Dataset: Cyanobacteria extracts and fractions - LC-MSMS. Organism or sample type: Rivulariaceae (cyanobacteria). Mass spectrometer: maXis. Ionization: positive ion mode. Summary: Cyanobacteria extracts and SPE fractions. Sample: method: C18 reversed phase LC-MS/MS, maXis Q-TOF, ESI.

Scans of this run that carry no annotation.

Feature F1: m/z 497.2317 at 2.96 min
- major: 140.0807,150.0660,168.0792
- moderate: 167.0575,170.0735,215.0982,243.0934,268.1170,269.1343,274.1298,295.1523,298.1456,374.6965,375.1968,383.7033,417.2081,435.2171,497.2287

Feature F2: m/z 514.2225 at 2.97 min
- major: 150.0661,514.2226
- moderate: 308.1162,353.1411,455.6808,505.2166
- minor: 140.0806,151.0689,168.0795,293.1073,309.1193,331.1247,376.1441,456.1820,464.6865,492.2091,503.1891,505.7195

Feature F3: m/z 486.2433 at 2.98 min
- major: 140.0810,150.0659,168.0787,170.0735
- moderate: 70.0289,151.0684,167.0586,215.0986,220.1160,224.0852,268.1145,269.1310,295.1537,374.6937,375.1972,383.6998,417.2057,435.2190

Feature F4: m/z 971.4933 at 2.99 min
- major: 420.1851
- moderate: 150.0667,168.0770,215.0982,243.0966,244.0993,269.1349,417.2083,421.1866,435.2152,968.4650,971.4854
- minor: 120.0508,187.1011,326.1402,436.2181,503.2226,729.3799

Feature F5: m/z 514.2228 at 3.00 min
- major: 150.0663,514.2228
- moderate: 308.1160,455.6823,505.2176
- minor: 140.0814,151.0695,168.0780,309.1188,353.1415,367.1373,376.1465,433.6691,456.1836,492.2097,492.7129,503.1876,505.7208

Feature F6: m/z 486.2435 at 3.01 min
- major: 140.0809,150.0661,168.0781
- moderate: 70.0276,167.0575,170.0735,187.1021,215.1000,220.1149,224.0885,268.1149,269.1330,295.1523,298.1356,374.6966,417.2097
- minor: 383.7040,435.2194

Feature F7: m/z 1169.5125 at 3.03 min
- major: 1071.5437,1089.5562,1090.5582
- moderate: 1072.5457,1091.5592
- minor: 209.1117,400.1988,466.1089,513.2894,1037.3331,1039.3439,1040.3420,1049.5499,1073.5535,1074.5479,1092.5670,1093.5551,1169.4973

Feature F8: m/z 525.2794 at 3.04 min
- major: 229.9821,523.1799
- moderate: 150.0659,188.1059,227.9838,228.9880,267.0915,314.1312,323.1391,342.0789,346.1458,352.0448,354.0430,502.1660,514.1784,515.1786,516.1768,523.6785

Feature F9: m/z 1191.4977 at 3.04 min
- major: 1191.4934
- moderate: 1187.4810,1188.4792,1189.4792
- minor: 1029.3743,1029.5059,1067.5070,1068.4996,1073.5432,1074.5352,1091.5416,1093.5266,1111.5337,1112.5341,1147.4728,1173.4939,1185.4939,1186.4772

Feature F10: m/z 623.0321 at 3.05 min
- major: 540.0040,623.0314
- moderate: 393.9626,413.9697,415.9665,455.9821,475.9904,477.9852,541.0070,558.0139
- minor: 269.9219,289.9311,331.9433,351.9508,353.9460,457.9781,478.9852

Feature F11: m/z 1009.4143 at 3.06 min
- major: 209.1092,464.1131,466.1119
- moderate: 181.1117,227.9839,229.9829,243.1175,268.1146,391.1905,409.2005,465.1164,467.1154,989.4041,990.4039,991.4008,992.4062
- minor: 292.1522,410.2031

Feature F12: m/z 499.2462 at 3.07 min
- major: 114.0613,150.0662,184.0294,229.9824,268.1154,274.1290,499.2465
- moderate: 136.0856,142.0606,167.0587,170.0744,181.1105,224.0854,227.9860,264.1574,339.7023,391.1895,409.2012

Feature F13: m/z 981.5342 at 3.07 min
- major: 981.5351
- moderate: 243.0949,454.1497
- minor: 120.0511,150.0682,184.0329,215.0997,268.1122,391.1860,409.2086,420.1881,421.1900,425.2361,455.1486,456.1505,533.1760,644.0148,979.4484

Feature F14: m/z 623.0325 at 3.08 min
- major: 540.0033,623.0312
- moderate: 331.9419,393.9634,413.9699,415.9657,455.9821,475.9900,477.9851,558.0137
- minor: 269.9209,289.9315,351.9511,353.9468,395.9590,457.9788,541.0056,559.0176

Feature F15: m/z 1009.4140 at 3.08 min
- major: 209.1086,464.1129,466.1113
- moderate: 181.1115,227.9838,229.9817,243.1180,268.1144,409.2019,465.1158,467.1167,989.4039,990.4097,991.4053,992.4008
- minor: 292.1508,391.1913,410.2058

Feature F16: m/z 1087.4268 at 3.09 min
- major: 243.0963,498.0985,500.0969
- moderate: 186.0892,215.0989,227.9845,229.9834,268.1140,287.1453,326.1421,435.2173,453.2291,499.1028,501.1013,1067.4127,1068.4194,1069.4258,1070.4160

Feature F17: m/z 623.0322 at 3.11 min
- major: 540.0037,623.0312
- moderate: 331.9428,393.9641,413.9697,415.9663,455.9829,475.9892,477.9844,541.0080,558.0150
- minor: 269.9220,289.9311,351.9505,353.9475,395.9608,457.9775,478.9851

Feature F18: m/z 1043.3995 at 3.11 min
- major: 243.0966,498.0985,500.0973
- moderate: 187.1022,215.0994,227.9844,229.9821,244.0999,268.1143,326.1393,391.1900,409.2014,499.1015,501.1002,1023.3891,1024.3916,1025.3900,1026.3900

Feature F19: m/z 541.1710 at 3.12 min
- major: 227.9841,229.9823,541.1709
- moderate: 280.0991,340.1321,354.1301,363.1365,386.0314,388.0298,515.1895,518.1588,531.1664,532.1653,532.6664
- minor: 258.0846,318.1183,477.1737,519.1580

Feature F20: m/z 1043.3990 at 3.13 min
- major: 243.0970,498.0990,500.0974
- moderate: 187.1018,215.0996,227.9846,229.9825,244.1001,268.1148,326.1391,391.1898,409.2016,499.1027,501.0996,1023.3903,1024.3928,1025.3890,1026.3914

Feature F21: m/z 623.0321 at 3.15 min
- major: 540.0040,623.0317
- moderate: 393.9637,413.9711,415.9672,455.9821,475.9902,477.9852,558.0156
- minor: 269.9227,289.9303,331.9435,351.9502,457.9809,478.9816,541.0051

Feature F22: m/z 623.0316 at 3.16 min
- major: 540.0037,623.0317
- moderate: 331.9432,393.9634,413.9706,415.9657,455.9829,475.9900,477.9857,541.0070,558.0152
- minor: 287.9346,289.9307,329.9487,351.9501,373.9562,395.9589,457.9772

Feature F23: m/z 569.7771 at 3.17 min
- major: 140.0804,150.0664,168.0784
- moderate: 70.0283,156.0778,169.0812,179.0580,186.0908,251.1227,334.1622,356.6800,414.2153,417.2072,435.2354,436.2404,449.2344,474.2060,474.7091

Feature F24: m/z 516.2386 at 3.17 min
- major: 150.0658,516.2385
- moderate: 308.1162,457.6980,494.2231,507.2285
- minor: 151.0694,309.1199,333.1401,355.1559,435.6833,436.1856,458.2021,485.2184,485.7232,494.7257,507.7374,508.2299

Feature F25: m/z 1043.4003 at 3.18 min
- major: 243.0973,498.0973,500.0969
- moderate: 187.1004,215.0988,227.9828,229.9829,244.0990,268.1149,326.1408,409.2013,499.1008,501.0996,1023.3881,1024.3947,1025.3900,1026.3917
- minor: 410.2050

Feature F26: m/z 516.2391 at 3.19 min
- major: 150.0667,516.2384
- moderate: 308.1168,355.1558,435.6845,494.2272,494.7257,507.2290
- minor: 151.0696,282.1192,309.1194,333.1426,395.1736,436.1841,457.6970,485.2178,507.7349,508.2308

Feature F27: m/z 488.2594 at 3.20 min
- major: 150.0666,170.0743
- moderate: 86.0621,114.0611,142.0599,185.0698,215.0997,226.1392,254.1340,295.1517,298.1631,308.1163,308.1491,326.1605,376.7124,377.2143,410.2349,468.2549

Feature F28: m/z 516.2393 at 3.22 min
- major: 150.0665,516.2399
- moderate: 114.0626,142.0606,151.0689,170.0713,229.9820,308.1155,309.1221,435.6829,485.2123,507.2305,513.2581,513.7574,514.2458
- minor: 140.0822,337.1102,512.7544

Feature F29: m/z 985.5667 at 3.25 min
- major: 334.1667,352.1784,386.1991,465.2672
- moderate: 140.0796,150.0667,168.0793,181.1121,209.1095,274.1269,335.1699,353.1804,387.2039,466.2696,699.4079,949.5447,967.5562,968.5587

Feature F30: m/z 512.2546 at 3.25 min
- major: 150.0662,512.2532
- moderate: 274.1285,351.1721,374.1741,431.6961,481.2333,490.2416,490.7389,503.2511,503.7545
- minor: 181.1109,275.1361,317.1381,329.1574,342.1641,365.1700,378.1835

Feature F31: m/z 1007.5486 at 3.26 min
- major: 1007.5495
- minor: 150.0648,215.0986,243.0959,334.1652,417.2044,420.1882,435.2184,436.1700,464.1061,466.1015,535.1659,864.4348,916.3962,963.5312,989.5479,990.5189,1004.2448

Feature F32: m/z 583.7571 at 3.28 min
- major: 491.2034,491.7029,505.2165,505.7161,583.7559
- moderate: 150.0663,308.1153,482.1985,492.2024,492.7010,506.2226,558.0150
- minor: 168.0803,188.1031,427.1215,432.6573,441.6659,496.2119

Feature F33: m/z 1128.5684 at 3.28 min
- major: 243.0968,408.2058,420.1848,1110.5555
- moderate: 168.0794,195.0928,215.0996,251.1236,334.1644,382.1902,389.1757,409.2110,421.1838,503.2222,574.2822,868.4572,1111.5574,1112.5619

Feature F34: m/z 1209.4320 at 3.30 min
- major: 382.1899,513.2885
- moderate: 188.1072,216.1038,243.0963,383.1899,400.1991,498.0976,500.0966,514.2933,811.3040,813.3054,1127.4747,1128.4806,1129.4788,1130.4712
- minor: 401.2001,499.0991

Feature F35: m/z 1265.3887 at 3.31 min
- major: 1263.3871,1265.3939
- moderate: 644.0117
- minor: 1139.4188,1152.4554

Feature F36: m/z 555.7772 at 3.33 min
- major: 140.0800,168.0775,475.2148,554.1757
- moderate: 112.0449,120.0514,150.0667,215.0967,227.9812,229.9847,251.1212,295.1466,378.1568,389.1709,408.2088,475.7253,546.1881,553.1785

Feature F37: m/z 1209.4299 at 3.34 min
- major: 513.2855
- moderate: 243.0951,356.1768,382.1895,383.1908,400.2024,498.0988,500.0938,501.0959,514.2899,793.3136,811.3105,814.3224,1127.4877,1129.4736,1130.4664
- minor: 813.2980,1128.4869

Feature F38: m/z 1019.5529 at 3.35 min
- major: 334.1660,352.1768,420.1865,465.2655
- moderate: 140.0808,150.0664,168.0783,215.0993,243.0971,335.1695,353.1801,421.1898,447.2522,466.2694,733.3950,983.5322,1001.5405,1002.5418

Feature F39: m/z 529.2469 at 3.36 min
- major: 529.2454
- moderate: 150.0661,308.1183,507.2346,520.2429
- minor: 140.0818,151.0692,168.0794,309.1207,368.1632,391.1700,448.6911,449.1932,470.7050,479.7133,498.2306,507.7333,520.7429

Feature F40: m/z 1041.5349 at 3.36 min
- major: 1041.5348
- minor: 243.0970,334.1728,391.1899,409.2014,498.0918,501.1004,520.2410,529.2479,529.7496,530.2487,951.4569,952.4715,997.5131,1023.5185,1024.5304,1025.5267,1039.0033

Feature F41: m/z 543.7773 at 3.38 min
- major: 142.0606,150.0663,391.1920
- moderate: 114.0612,170.0735,197.1100,215.0998,215.1187,225.1076,295.1515,298.1413,308.1447,321.1434,326.1560,361.6881,392.1924,409.2001,441.2364

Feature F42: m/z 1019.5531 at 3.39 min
- major: 334.1659,352.1776,420.1858,465.2650
- moderate: 140.0798,150.0674,168.0797,215.0971,243.0963,295.1506,335.1660,421.1915,447.2553,466.2704,733.3997,734.3984,1001.5360,1002.5520

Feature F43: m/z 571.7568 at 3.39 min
- major: 492.2082,492.7089
- moderate: 150.0663,308.1161,433.6663,493.2111,571.7549
- minor: 331.1268,345.1174,354.1248,380.1476,380.6507,393.1407,434.1685,443.1743,483.2045,483.7038,493.7193

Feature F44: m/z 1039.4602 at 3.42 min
- major: 308.1478,326.1604,439.2489,464.1141,466.1102
- moderate: 181.1131,209.1094,227.9835,229.9830,327.1609,440.2522,465.1155,467.1135,878.3683,880.3724,1019.4506,1021.4539,1022.4528

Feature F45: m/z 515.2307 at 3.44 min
- major: 150.0660,515.2313
- moderate: 308.1177,309.1207,434.6792,493.2171,506.2268
- minor: 142.0604,184.0300,186.0269,294.1169,354.1477,403.6658,456.6877,457.1943,465.6977,505.2065,506.7310

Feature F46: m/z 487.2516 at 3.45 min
- major: 150.0659,170.0735,268.1140
- moderate: 142.0970,151.0697,167.0610,170.0930,171.0803,215.0972,271.1500,295.1512,298.1448,321.1447,370.7121,384.7102,385.2058,419.2202,485.1079

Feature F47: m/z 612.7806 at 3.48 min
- major: 488.2206,488.7263
- moderate: 140.0805,141.0847,150.0663,168.0786,334.1682,355.0595,489.2285,520.2251,520.7225,580.7851,583.7868,612.7799
- minor: 223.0483,417.1980,429.6900,581.2918

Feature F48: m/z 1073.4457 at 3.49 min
- major: 308.1489,326.1603,439.2491,498.0986,500.0970
- moderate: 215.0985,227.9839,243.0966,309.1519,327.1632,440.2522,499.1028,501.1006,912.3552,914.3489,1053.4360,1054.4415,1055.4359

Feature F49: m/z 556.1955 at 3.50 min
- major: 556.1946
- moderate: 227.9837,229.9825,378.1609,386.0312,388.0288,533.1812,534.1802,545.2360,546.1894,547.1882
- minor: 333.1415,355.1538,507.2236,524.1797,525.1747,525.6808,546.6909

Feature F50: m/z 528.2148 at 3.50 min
- major: 142.0605,170.0730,215.0985,227.9846,229.9825,308.1489,376.7113
- moderate: 114.0611,185.0730,226.1375,243.0947,254.1334,298.1637,326.1605,328.1906,377.2128,385.7181,468.2554

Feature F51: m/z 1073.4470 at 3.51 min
- major: 243.0958,308.1485,326.1600,439.2487,498.0988,500.0961
- moderate: 215.0991,227.9835,229.9835,309.1505,327.1628,440.2527,499.1017,501.0991,912.3552,914.3550,1053.4371,1055.4376

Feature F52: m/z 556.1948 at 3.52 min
- major: 556.1943
- moderate: 227.9833,229.9830,337.1073,355.1556,369.1522,378.1584,386.0306,388.0262,507.2178,525.1735,533.6788,534.1807,545.2377,546.1940,547.1890
- minor: 333.1433,534.6810

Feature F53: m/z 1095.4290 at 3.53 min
- major: 1093.4302,1095.4281
- minor: 513.2967,556.2026,962.9823,1049.4077,1050.3953,1050.4409,1051.3906,1052.3433,1052.4012,1075.4109,1076.4155,1077.4384,1093.2286

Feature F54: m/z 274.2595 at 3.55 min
- major: 274.2599
- moderate: 256.2486
- minor: 86.0653,91.0195,102.0620,106.0538,152.9203,154.9598,170.9374,172.9715,175.1226,188.9483,190.9400,201.9810,212.9279,230.2327,231.2374,257.2489

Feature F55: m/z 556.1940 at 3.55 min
- major: 556.1963
- moderate: 150.0687,158.0979,168.0821,227.9852,229.9789,273.1081,295.1225,347.1389,356.1537,369.1497,386.0237,388.0325,525.6731,533.1826,546.2034,547.1959,547.6904

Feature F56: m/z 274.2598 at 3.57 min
- major: 274.2601
- moderate: 88.0414,256.2488
- minor: 70.0256,84.9260,102.0580,105.0383,106.0559,130.9055,136.9491,137.0322,152.9205,174.8780,229.9775,230.2337,230.9385,257.2474

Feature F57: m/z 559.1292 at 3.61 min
- major: 559.1295
- minor: 120.0520,140.0800,142.0600,168.0744,170.0724,188.1060,215.0995,215.1228,272.1901,288.9108,295.1190,350.9968,388.0243,391.1983,391.9150,503.9511

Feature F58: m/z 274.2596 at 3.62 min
- major: 274.2595
- moderate: 256.2465
- minor: 84.9272,88.0446,102.0610,106.0564,131.0619,152.9182,154.9157,168.9671,170.9344,172.9290,197.0388,206.0615,212.2198,230.2318,257.2511

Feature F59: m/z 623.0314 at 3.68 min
- major: 540.0042,623.0317
- moderate: 331.9435,393.9630,413.9706,415.9666,455.9827,475.9889,477.9851,541.0082,558.0148
- minor: 287.9354,289.9293,290.9133,351.9506,353.9457,457.9787,478.9843

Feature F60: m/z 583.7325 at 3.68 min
- major: 142.0602,391.1908,488.2236,488.7249
- moderate: 114.0611,150.0663,170.0748,197.1060,215.1013,215.1179,225.1048,227.9851,229.9827,361.6904,409.1995,489.2248,580.7816,581.2851

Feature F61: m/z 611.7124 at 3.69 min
- major: 531.1661,532.1652,532.6653
- moderate: 227.9847,229.9839,331.1230,354.1284,386.0313,522.1548,531.6664,533.1672,611.7114
- minor: 345.1197,355.0586,388.0315,474.1276,523.1686,523.6577

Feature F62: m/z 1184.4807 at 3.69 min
- major: 215.1193,243.0970,384.2059,498.1000,500.0971
- moderate: 215.1012,227.9833,229.9816,391.1909,409.2011,499.1001,501.0990,550.2838,583.1379,1164.4724,1165.4695,1166.4659,1167.4712

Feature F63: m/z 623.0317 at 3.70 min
- major: 540.0037,623.0314
- moderate: 393.9629,413.9703,415.9670,455.9821,475.9885,477.9848,558.0142
- minor: 289.9311,290.9138,329.9472,331.9428,351.9494,395.9583,457.9786,478.9840,541.0065

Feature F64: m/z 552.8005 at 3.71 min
- major: 140.0804,150.0662,168.0788
- moderate: 136.0849,141.0848,153.1145,169.0830,181.1126,186.0933,209.1116,223.1270,251.1224,295.1532,334.1647,417.2050,435.2184,436.2372,450.7652

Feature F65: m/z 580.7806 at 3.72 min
- major: 488.2247,488.7267
- moderate: 140.0797,150.0657,168.0803,489.2276,580.7805
- minor: 215.0993,251.1222,274.1300,327.1402,334.1646,429.6841,438.6916,439.1898,479.7179,489.7273,497.2307

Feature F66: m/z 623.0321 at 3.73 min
- major: 540.0040,623.0317
- moderate: 331.9435,393.9629,413.9705,415.9654,455.9825,475.9902,477.9845,558.0153
- minor: 289.9306,290.9145,351.9510,353.9462,373.9567,457.9777,478.9824,541.0065

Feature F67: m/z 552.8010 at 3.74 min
- major: 140.0806,168.0791
- moderate: 136.0848,150.0659,181.1115,186.1273,209.1090,227.9847,229.9824,251.1245,295.1524,334.1669,386.0278,388.0310,415.2362,417.2066,436.2404,546.1851

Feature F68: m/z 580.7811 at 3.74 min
- major: 488.2255,488.7276
- moderate: 150.0672,489.2265,580.7794
- minor: 140.0804,151.0708,168.0792,274.1260,327.1378,334.1674,341.1385,350.1444,429.6837,430.1907,438.6967,479.2216,490.2196

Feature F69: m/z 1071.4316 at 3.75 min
- major: 243.0959,498.0990,500.0991
- moderate: 187.1009,215.0991,227.9854,229.9825,244.0993,268.1144,271.1498,419.2242,437.2344,499.1034,501.0961,884.3047,1051.4279,1052.4259,1053.4161

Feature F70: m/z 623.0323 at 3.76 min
- major: 540.0040,623.0314
- moderate: 393.9633,413.9708,415.9673,455.9823,475.9889,477.9847,558.0160
- minor: 269.9238,289.9291,290.9139,331.9418,351.9498,353.9461,373.9566,457.9761,541.0038

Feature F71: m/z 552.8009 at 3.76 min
- major: 140.0802,150.0662,168.0785,417.2024
- moderate: 70.0289,153.1140,181.1126,209.1094,251.1211,264.1552,274.1266,295.1528,334.1657,415.2395,418.2130,436.2393,450.2585,451.2570

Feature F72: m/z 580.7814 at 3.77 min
- major: 488.2246,488.7270
- moderate: 140.0817,150.0664,168.0789,170.0745,215.0991,429.6835,479.2245,489.2309,580.7815
- minor: 70.0285,120.0526,141.0836,274.1291,295.1540,417.2045,480.2252

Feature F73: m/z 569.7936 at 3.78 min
- major: 140.0816,150.0661,168.0787
- moderate: 70.0298,120.0529,141.0845,170.0745,187.1035,215.0995,220.1151,241.1386,243.0969,251.1224,334.1609,417.2050,435.2239,436.2348,467.2538

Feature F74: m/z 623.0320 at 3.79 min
- major: 540.0048,623.0322
- moderate: 331.9423,393.9632,413.9705,415.9658,455.9829,475.9893,477.9858,541.0078,558.0154
- minor: 269.9249,289.9302,333.9381,351.9500,353.9481,395.9586,457.9779
